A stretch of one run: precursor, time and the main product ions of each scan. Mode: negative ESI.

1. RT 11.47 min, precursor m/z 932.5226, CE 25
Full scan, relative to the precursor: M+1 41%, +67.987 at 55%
# strong, > 15 %
728.5601 309.2802 281.2486 112.9841
# weak, ≤ 15 %
796.5475 599.3083 530.5594 464.3133 396.8894 336.9014 92.9250

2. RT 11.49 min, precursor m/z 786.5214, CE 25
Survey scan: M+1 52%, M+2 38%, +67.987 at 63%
# strong, > 15 %
786.5211 728.5637 281.2484
# weak, ≤ 15 %
464.3155 309.2802 182.1016

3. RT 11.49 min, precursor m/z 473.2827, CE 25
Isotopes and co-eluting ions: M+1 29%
# strong, > 15 %
473.2819
# weak, ≤ 15 %
421.4320 199.1440 107.8971

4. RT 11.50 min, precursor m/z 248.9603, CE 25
# strong, > 15 %
112.9844

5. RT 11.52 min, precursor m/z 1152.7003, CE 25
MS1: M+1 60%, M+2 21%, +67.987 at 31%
# strong, > 15 %
112.9844
# weak, ≤ 15 %
970.7135 966.5095 746.1772 646.6096 360.3831 180.9723 174.9562 153.1023 89.0225

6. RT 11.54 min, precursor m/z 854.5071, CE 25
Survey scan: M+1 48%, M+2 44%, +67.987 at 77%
# strong, > 15 %
808.6619 786.5195 728.5580 646.6184 281.2485 102.9553
# weak, ≤ 15 %
740.3070 714.7267 490.5450 464.3126 406.4316 240.0148 101.0228 89.0224

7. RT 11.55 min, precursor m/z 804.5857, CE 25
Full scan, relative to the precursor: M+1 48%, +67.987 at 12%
# strong, > 15 %
804.5863 744.5559 357.2797 329.2484 281.2487 255.2334
# weak, ≤ 15 %
733.5319 230.1494

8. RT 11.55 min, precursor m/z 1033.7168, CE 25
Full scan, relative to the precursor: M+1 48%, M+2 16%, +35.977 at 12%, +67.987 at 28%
# strong, > 15 %
759.7845 376.5860 320.2831 246.3866 147.1987 145.2962 114.2690 98.4531 97.6887 97.4814 82.4986

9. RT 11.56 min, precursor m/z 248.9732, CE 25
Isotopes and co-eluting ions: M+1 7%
# strong, > 15 %
248.9731
# weak, ≤ 15 %
112.9844

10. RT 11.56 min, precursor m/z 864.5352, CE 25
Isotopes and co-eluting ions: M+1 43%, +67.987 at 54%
# strong, > 15 %
728.5598 281.2486
# weak, ≤ 15 %
796.5437 464.3154 446.3047 309.2813 281.2805 112.9840 80.9525

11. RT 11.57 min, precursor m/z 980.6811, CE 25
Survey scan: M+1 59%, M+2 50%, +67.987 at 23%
# strong, > 15 %
980.6718 944.7132 276.7680 179.0550 143.0337 119.0331 113.0228 112.9843 101.0227 92.9262 89.0223
# weak, ≤ 15 %
94.0179

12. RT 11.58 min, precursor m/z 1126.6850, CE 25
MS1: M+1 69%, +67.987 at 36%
# strong, > 15 %
112.9843
# weak, ≤ 15 %
1004.1112 944.7053 865.4594 618.9550 567.9611 520.3056 512.4431 332.2188 329.8782 272.0014 185.2003 156.9553 102.9552

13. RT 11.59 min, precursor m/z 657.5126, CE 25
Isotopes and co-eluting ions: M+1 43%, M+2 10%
# strong, > 15 %
298.8902 255.2334 230.0133 105.0925

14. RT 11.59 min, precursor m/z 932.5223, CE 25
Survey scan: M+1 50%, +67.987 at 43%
# strong, > 15 %
728.5610 281.2486 112.9844
# weak, ≤ 15 %
796.5435 538.2572 464.3142 326.8127 128.1311 96.0648 80.9524 75.0674

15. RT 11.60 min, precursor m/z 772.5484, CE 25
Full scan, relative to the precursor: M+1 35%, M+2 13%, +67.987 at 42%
# strong, > 15 %
704.5615 255.2330
# weak, ≤ 15 %
466.3300 448.3167 394.8669 283.2644 281.2496 147.9635 144.1558

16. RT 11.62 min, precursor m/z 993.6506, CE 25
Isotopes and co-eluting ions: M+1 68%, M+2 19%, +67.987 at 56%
# strong, > 15 %
112.9844
# weak, ≤ 15 %
797.6533 488.1779 349.2254 217.1839 180.9722 166.7938

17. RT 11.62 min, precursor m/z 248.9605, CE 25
# strong, > 15 %
112.9844

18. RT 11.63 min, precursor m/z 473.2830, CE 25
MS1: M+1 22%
# strong, > 15 %
473.2823
# weak, ≤ 15 %
321.7045 116.9175 112.0446 110.1315 91.1277

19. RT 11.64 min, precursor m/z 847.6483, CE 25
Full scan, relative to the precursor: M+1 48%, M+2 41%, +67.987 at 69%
# strong, > 15 %
797.6541 168.0424
# weak, ≤ 15 %
841.7725 579.4888 579.4054 105.0871 78.9568

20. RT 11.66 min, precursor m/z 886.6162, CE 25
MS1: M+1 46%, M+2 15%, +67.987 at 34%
# strong, > 15 %
826.6319 337.3124 309.2799 281.2489 112.9844
# weak, ≤ 15 %
664.4071

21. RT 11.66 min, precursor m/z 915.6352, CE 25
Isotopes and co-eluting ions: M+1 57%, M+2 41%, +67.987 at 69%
# strong, > 15 %
102.9556
# weak, ≤ 15 %
797.6545 470.4995 230.0602 191.8427

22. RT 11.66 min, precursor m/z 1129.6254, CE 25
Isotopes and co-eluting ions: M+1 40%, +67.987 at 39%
# strong, > 15 %
248.9608 180.9721 112.9844
# weak, ≤ 15 %
950.9122 918.5546 831.4531 819.5059 679.8981 480.9280 203.9956 137.8274 114.9802 110.8833 104.9007

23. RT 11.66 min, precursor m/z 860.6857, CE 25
# strong, > 15 %
800.6423 337.3111 309.2802 283.2646 255.2326 168.0423 112.9842
# weak, ≤ 15 %
579.4586 579.3735 508.3415 309.2444 281.2480 227.2014 78.9573

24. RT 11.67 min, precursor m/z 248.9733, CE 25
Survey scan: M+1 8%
# strong, > 15 %
248.9731
# weak, ≤ 15 %
112.9844

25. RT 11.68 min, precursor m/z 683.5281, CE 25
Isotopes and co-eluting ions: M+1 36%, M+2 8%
# strong, > 15 %
630.6193 505.3212 494.3064 469.0592 320.7733 319.2307 281.2483 274.3000 255.2335 230.0218

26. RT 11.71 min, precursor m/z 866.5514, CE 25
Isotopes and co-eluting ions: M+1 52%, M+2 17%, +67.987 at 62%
# strong, > 15 %
730.5748 281.2485
# weak, ≤ 15 %
798.5602 639.5173 476.1300 466.3351 339.3313 309.2787 152.9953 112.9840

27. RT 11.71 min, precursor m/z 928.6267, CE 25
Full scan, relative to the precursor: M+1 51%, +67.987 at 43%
# strong, > 15 %
112.9844
# weak, ≤ 15 %
860.5350 840.0899 471.1274 221.8788 183.8311 97.8846

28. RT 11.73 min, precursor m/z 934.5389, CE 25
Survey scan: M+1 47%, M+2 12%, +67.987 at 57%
# strong, > 15 %
730.5732 281.2488 112.9845
# weak, ≤ 15 %
810.4365 565.7108 466.3293 294.8973 264.0131 228.9101

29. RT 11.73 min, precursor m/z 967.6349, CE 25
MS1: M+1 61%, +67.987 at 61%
# strong, > 15 %
112.9844
# weak, ≤ 15 %
771.6447 716.8283 449.3644 389.1765 370.8185 255.1141 243.2598 188.0975 167.8094 122.8673 118.8362

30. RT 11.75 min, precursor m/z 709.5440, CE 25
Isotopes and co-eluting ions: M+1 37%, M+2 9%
# strong, > 15 %
281.2490 262.4736 121.8390 113.5331 111.0071 97.4781

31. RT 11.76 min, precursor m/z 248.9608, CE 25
# strong, > 15 %
112.9843

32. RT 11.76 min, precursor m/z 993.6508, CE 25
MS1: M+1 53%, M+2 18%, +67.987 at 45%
# strong, > 15 %
112.9844
# weak, ≤ 15 %
874.7555 797.6510 783.0373 478.9052 263.1841 180.9729

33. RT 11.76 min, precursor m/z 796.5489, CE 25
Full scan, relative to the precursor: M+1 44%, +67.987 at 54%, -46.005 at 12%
# strong, > 15 %
728.5589 281.2487
# weak, ≤ 15 %
591.8920 552.4715 464.3150 419.1069 175.1406 147.0952

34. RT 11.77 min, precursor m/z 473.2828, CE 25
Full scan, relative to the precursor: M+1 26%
# strong, > 15 %
473.2815
# weak, ≤ 15 %
461.1094 350.8856 293.1753

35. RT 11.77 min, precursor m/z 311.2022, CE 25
# strong, > 15 %
311.1992 174.9554 149.0961
# weak, ≤ 15 %
297.2712 258.9921 222.8479 169.9233 146.9603 90.9404

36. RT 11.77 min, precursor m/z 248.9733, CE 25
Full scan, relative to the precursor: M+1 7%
# strong, > 15 %
248.9731
# weak, ≤ 15 %
112.9843

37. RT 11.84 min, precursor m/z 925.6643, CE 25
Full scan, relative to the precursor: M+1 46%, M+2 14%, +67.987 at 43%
# strong, > 15 %
112.9844
# weak, ≤ 15 %
797.6531 296.2014 138.9462

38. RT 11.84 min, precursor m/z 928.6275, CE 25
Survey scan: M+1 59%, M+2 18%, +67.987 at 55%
# strong, > 15 %
112.9843
# weak, ≤ 15 %
424.9945 202.8206 185.5335 99.7743

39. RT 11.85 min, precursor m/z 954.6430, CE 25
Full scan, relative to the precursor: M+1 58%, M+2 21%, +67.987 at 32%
# strong, > 15 %
579.4235 112.9843
# weak, ≤ 15 %
652.0188 355.7424

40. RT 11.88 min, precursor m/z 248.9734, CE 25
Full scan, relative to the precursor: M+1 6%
# strong, > 15 %
248.9731
# weak, ≤ 15 %
112.9844

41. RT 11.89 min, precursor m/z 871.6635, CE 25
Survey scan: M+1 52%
# strong, > 15 %
646.5217 255.3271 204.5390 192.4921 177.9389 133.8046 107.0087 101.3317 97.4777

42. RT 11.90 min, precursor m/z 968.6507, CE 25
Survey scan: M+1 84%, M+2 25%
# strong, > 15 %
158.9746 115.9194 100.9323
# weak, ≤ 15 %
116.9271 112.9840 99.9243

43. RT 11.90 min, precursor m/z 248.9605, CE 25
# strong, > 15 %
112.9844

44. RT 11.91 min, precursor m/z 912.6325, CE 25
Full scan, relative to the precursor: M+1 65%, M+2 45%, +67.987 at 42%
# strong, > 15 %
102.9555
# weak, ≤ 15 %
852.6501 363.3284 326.9341 281.2487 221.1551 203.9486 199.2231 112.9843 107.8609 76.8978

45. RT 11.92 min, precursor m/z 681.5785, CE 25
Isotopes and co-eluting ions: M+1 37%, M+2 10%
# strong, > 15 %
590.8001 229.9979 193.1007 97.4763 82.6502

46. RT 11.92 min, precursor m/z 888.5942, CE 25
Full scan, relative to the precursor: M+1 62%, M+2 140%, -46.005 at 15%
# strong, > 15 %
78.9174

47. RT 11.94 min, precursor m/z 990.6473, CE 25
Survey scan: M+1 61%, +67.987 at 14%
# strong, > 15 %
112.9844
# weak, ≤ 15 %
180.9724

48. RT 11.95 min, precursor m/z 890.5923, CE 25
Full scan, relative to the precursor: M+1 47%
# strong, > 15 %
80.9154
# weak, ≤ 15 %
78.9175

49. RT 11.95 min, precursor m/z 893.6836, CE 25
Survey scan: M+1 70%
# strong, > 15 %
808.6653 646.6140 505.5414 503.0924 466.2208 185.0735 119.0333 113.0232 101.0227 89.0224 84.0116 84.0078 83.0236 80.9150

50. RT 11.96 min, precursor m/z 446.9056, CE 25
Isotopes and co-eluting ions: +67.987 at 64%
# strong, > 15 %
242.9441 174.9554
# weak, ≤ 15 %
341.5549 279.6256 109.6954 103.9797 101.8177 97.4770 81.1872

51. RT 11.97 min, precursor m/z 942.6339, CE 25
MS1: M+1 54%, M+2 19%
# strong, > 15 %
158.9746 115.9194 100.9323
# weak, ≤ 15 %
116.9271 99.9244

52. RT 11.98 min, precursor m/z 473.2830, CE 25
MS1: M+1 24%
# strong, > 15 %
473.2822
# weak, ≤ 15 %
209.1727 198.0287 187.1993 184.1724 150.8197 109.0653

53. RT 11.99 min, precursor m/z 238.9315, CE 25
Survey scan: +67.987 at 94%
# strong, > 15 %
102.9555
# weak, ≤ 15 %
237.0086 195.1387 146.0172 139.9142 122.0769 112.9837

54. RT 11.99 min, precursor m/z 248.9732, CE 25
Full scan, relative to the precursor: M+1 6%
# strong, > 15 %
248.9731
# weak, ≤ 15 %
112.9843

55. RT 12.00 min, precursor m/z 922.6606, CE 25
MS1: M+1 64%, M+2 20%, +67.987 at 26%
# strong, > 15 %
112.9844
# weak, ≤ 15 %
139.0060

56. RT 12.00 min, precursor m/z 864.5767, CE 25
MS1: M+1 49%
# strong, > 15 %
80.9154
# weak, ≤ 15 %
760.1262 665.3157 312.7446 301.2164 281.2491 78.9174

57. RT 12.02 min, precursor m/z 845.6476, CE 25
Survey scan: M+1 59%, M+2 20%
# strong, > 15 %
845.6392 809.6736 753.6685 647.6210 511.4781 493.7872 429.1978 244.0306 92.9113

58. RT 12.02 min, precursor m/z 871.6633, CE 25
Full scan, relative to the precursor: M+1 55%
# strong, > 15 %
811.6561 673.9140 422.1338 107.0821

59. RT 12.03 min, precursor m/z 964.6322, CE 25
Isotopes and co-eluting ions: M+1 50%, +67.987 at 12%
# strong, > 15 %
112.9844
# weak, ≤ 15 %
861.4542 843.3486 454.2637 195.0729 180.9722 94.9200

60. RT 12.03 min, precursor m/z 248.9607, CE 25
# strong, > 15 %
112.9844

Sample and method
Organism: Homo sapiens
Instrument: Thermo Q Exactive Orbitrap
Sample: material: renal cancer cells; method: negative ion mode; genotype: STBD1 knockdown (shSTBD1); medium: DMEM with 10% fetal bovine serum; strain: RCC4; extract: methanol-chloroform lipid extraction
Project: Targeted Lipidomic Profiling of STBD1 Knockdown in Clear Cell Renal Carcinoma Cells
